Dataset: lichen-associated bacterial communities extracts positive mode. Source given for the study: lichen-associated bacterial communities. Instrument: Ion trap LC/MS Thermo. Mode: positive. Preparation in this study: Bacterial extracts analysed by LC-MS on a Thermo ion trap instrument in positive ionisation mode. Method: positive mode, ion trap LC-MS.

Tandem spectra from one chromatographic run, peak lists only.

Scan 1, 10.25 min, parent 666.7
**high** 624.5,535.1,640.1,648.8,574.6,628.7,610.0,317.6,636.8,572.1
**mid** 611.4,529.4,491.9,392.1,646.7,631.3
**low** 629.7

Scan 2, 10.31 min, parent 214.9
**high** 157.8,196.9,168.9
**mid** 140.9
**low** 157.0,158.8,128.7

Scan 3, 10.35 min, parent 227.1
**high** 209.1
**mid** 108.0,100.4,208.2
**low** 199.2,126.0,202.7,180.7,212.0,125.1,227.0,148.0,210.0,194.2,191.0,148.8,116.2,187.7,165.7

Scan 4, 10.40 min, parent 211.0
**high** 168.8,140.8
**mid** 193.0,183.1
**low** 167.8,112.8,85.9,155.0,167.1,175.2,166.4,192.3,69.9,131.1

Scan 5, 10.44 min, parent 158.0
**high** 112.0,101.9,124.8,129.6,106.9
**mid** 141.0,111.4,85.8,131.8
**low** 142.2,144.3,146.9,104.7,100.4,147.7,121.0,57.9,86.4,137.8,151.9,133.8

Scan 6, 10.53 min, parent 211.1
**high** 168.9,193.0,183.0
**mid** 136.9,154.9,70.0,140.9,111.3,86.1
**low** 126.7,194.1,165.9,194.8,175.0,181.8,140.0,83.0,71.0,113.0,85.1,138.8,128.7,147.1,167.2,192.2,186.9,138.0,209.3

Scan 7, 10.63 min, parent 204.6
**high** 176.9,204.7,176.1,119.9,108.9,161.9,149.9
**mid** 118.3,175.0,193.0,189.1,161.2,163.3,132.0,191.6,148.0,190.0,121.3,155.9
**low** 94.2,186.8,105.3,186.1

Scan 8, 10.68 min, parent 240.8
**high** 226.8,223.2,114.0,204.9,131.1,126.1,178.3,197.8
**mid** 216.5,208.5,127.7,222.1,199.2,191.1,168.4,212.3,211.6,182.7,224.2,188.0,70.9,181.9,184.1,163.0
**low** 195.0,220.0,159.1,179.6,185.1,148.5,225.3,98.5,189.6,213.9,173.3,134.8

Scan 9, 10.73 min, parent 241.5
**high** 226.8,223.9,114.0,223.0,191.0,136.1,228.0,208.8,213.0
**mid** 112.6,225.0,205.1,241.2,195.9,187.7,173.0
**low** 231.9,166.6,185.8,216.8,214.0,199.0,99.8,186.8,138.8,97.0,181.0,195.0

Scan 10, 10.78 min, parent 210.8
**high** 193.0,183.0,127.0,85.8
**mid** 175.0,70.1,128.0,155.0,194.0,147.0
**low** 128.8,156.9,139.8,140.7,166.0,170.1,110.8,167.6,105.1,126.3,120.1,136.7,71.0,151.1,138.1,204.5,195.5

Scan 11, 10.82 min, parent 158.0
**high** 111.8,129.9,124.7
**mid** 106.9,86.0,140.8,101.7,128.9
**low** 110.3,139.0,125.9,114.7,147.9,146.8,131.4

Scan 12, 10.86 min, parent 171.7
**high** 148.6,88.9
**mid** 152.9,71.9,130.8,154.1,114.9,125.2,92.3,129.7
**low** 112.2,70.3,139.1,99.9,138.5,143.1,163.3,166.9,86.6,126.1

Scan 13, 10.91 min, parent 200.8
**high** 128.9,182.9
**mid** 146.6,110.9
**low** 128.2,100.9,169.2

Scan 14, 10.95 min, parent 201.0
**high** 128.8,182.9
**mid** 146.8,110.9
**low** 127.9,110.3

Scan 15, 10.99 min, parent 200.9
**high** 128.7
**mid** 182.9,146.6
**low** 110.8

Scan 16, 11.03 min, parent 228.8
**high** 210.9,128.8,146.9
**mid** 192.9,110.7
**low** 141.1,209.5,146.0,70.9

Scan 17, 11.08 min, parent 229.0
**high** 210.9,146.8,128.8
**mid** 193.0,140.8
**low** 110.9,209.9,145.6,82.9,191.9

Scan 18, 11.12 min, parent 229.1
**high** 210.9,128.8,146.8
**mid** 140.8,193.0
**low** 110.9,82.8,100.9,229.0

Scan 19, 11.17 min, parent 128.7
**high** 110.9
**mid** 110.0,128.3
**low** 101.0,109.1,88.0,82.9

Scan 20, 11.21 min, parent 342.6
**high** 313.6,261.8,322.0,325.3,291.9,185.2,148.2,212.3,310.9,271.9,307.0
**mid** 281.2,288.9,312.2,223.0,266.8,299.1,278.6,306.0,317.0,196.2,265.0,296.0,260.2,219.0,314.2,282.7,297.4,200.0,323.7
**low** 298.1,341.0,286.7,232.1,342.8,209.0

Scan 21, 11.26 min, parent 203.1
**high** 128.9,185.0,202.9,184.0
**mid** 129.8,182.9,100.8,174.2,146.3,147.0,128.0,161.0,63.7,200.5
**low** 131.0,110.9,126.7,148.0,164.9,117.0,186.8,175.1,83.0,123.0,201.1,181.1,121.1,120.5,143.0,61.5,186.1,111.8,101.8,188.3,124.1

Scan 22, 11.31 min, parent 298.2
**high** 232.3,279.0,288.0,265.0,247.1,218.6,286.2,188.1,145.0,279.8,266.2,243.3,224.1
**mid** 275.8,281.1,269.0,222.1,239.8,228.8,121.3,185.3,292.8,274.0,290.2,181.7,163.6,251.2,270.4,283.9,237.0,260.5,198.1,171.8,126.9,119.6
**low** 282.0

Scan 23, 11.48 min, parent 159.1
**high** 128.7,124.7,101.8,129.9,111.8,106.8,88.8,146.7,97.0
**mid** 114.9,131.0,140.6,153.7,114.3,86.0,90.2,112.7,107.9,121.8
**low** 148.8,87.3,135.7,105.8,70.9,80.9

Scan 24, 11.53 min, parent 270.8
**high** 252.0,248.0,243.1,226.2,81.0,152.8,186.8,271.0,83.0,253.0,240.0,232.3
**mid** 148.6,259.8,144.7,264.6,172.9,130.0,234.5,213.0,227.5,109.2,98.8,170.9,96.9,237.1,143.0,174.6,144.0,223.5,200.1,135.0,219.1,256.5,128.6,136.3

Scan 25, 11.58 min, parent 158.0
**high** 129.9,124.9,111.9,124.3,106.9,102.0
**mid** 97.1,127.7,146.9,86.1,57.8
**low** 112.8,127.1,110.8,138.8,101.0,140.9,93.1,88.9,55.9,147.9,149.0,119.8

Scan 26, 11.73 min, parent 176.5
**high** 176.9,158.9
**mid** 134.9,158.0,149.0
**low** 152.2,162.1,131.2,95.0,109.8,122.3,157.2,136.2,128.7,121.3

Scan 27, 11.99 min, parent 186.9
**high** 163.7,181.5,172.8
**mid** 129.0,186.8,114.8,146.6,159.0,169.1,137.2,175.5,99.1,176.6,183.0,153.6,168.3,154.8,145.6
**low** 166.3,174.1,73.6,114.1,144.0,162.6,170.0,135.9,81.1,142.9,118.4,172.1,158.1,55.8,89.1,159.7,130.1,70.1

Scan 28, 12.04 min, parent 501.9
**high** 386.9,441.0,397.5,370.3,476.8,390.2,502.0,484.2,466.0
**mid** 447.7,409.4,362.3,324.1,323.2,474.4,426.6,444.4
**low** 443.3,483.3,216.2,340.8,410.9

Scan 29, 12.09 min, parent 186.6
**high** 163.8,181.5,128.9,146.7,172.7,168.4
**mid** 159.2,135.5,169.1,153.7,186.8,158.2,141.9,116.0,114.8,114.2
**low** 138.0,148.6,163.1,176.8,97.9,183.4,136.1,88.8,126.8,144.0,131.0,111.3,79.0,70.1,98.8

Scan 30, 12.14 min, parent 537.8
**high** 520.1,406.1,490.4,420.4,451.8,511.6,346.8
**mid** 519.0,501.9,405.2,336.1,481.9,509.6,479.8,422.2,492.7,507.0,462.5,431.6,447.5,464.9,304.0
**low** 518.2,430.9,449.8,480.9,523.1,520.9
